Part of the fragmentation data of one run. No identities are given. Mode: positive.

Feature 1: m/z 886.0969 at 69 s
strong (>30%): 265.078
medium (5-30%): 137.046 149.037 266.081 267.080 644.010 645.023
weak (<5%): 661.988 701.516 792.709

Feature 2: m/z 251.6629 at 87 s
strong (>30%): 137.049 234.952
medium (5-30%): 119.037 138.044 174.989 175.118 198.926
weak (<5%): 83.068 130.096 193.039

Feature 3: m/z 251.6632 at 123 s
strong (>30%): 234.951
medium (5-30%): 120.083 126.095 129.104 130.091 136.080 158.096 198.933 216.937 235.946

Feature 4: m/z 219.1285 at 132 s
strong (>30%): 110.076 156.078
medium (5-30%): 93.049 109.080 111.074 131.005 148.093 149.015 157.087 166.063

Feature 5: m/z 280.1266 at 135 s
strong (>30%): 120.084
medium (5-30%): 84.085 91.059 103.059 130.089 136.081 146.071 175.093 187.109 200.070

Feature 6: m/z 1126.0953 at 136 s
strong (>30%): 188.071 205.097
medium (5-30%): 189.074 206.102 922.014

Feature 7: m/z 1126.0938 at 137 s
strong (>30%): 188.073 205.097
medium (5-30%): 146.061 189.072 206.098 922.019

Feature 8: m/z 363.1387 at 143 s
strong (>30%): 260.101 278.112 304.092
medium (5-30%): 84.088 110.076 120.084 141.070 205.103 226.115 305.091

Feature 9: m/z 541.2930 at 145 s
strong (>30%): 213.124 312.155
medium (5-30%): 139.089 165.104 183.115 201.122 311.172 323.168 329.179 541.295

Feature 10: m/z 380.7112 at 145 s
strong (>30%): 129.106 130.090 145.099 147.115 155.084 173.094 201.088 258.109 260.196 329.143

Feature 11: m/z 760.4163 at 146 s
strong (>30%): 760.415
medium (5-30%): 144.069 176.094 201.094 218.107 388.257 390.201 483.212 501.230 517.294

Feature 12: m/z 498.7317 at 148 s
strong (>30%): 136.079 235.145
medium (5-30%): 120.084 137.080 166.086 234.146 236.145 263.140 345.177 373.128

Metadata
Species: Mus musculus
Acquired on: maXis 4G
Preparation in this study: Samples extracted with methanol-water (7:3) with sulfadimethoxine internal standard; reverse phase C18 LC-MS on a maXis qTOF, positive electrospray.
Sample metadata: extract: methanol-water (7:3); treatment: PLT bile acid gavage; material: caecum
Project: Bile acids gavage experiment
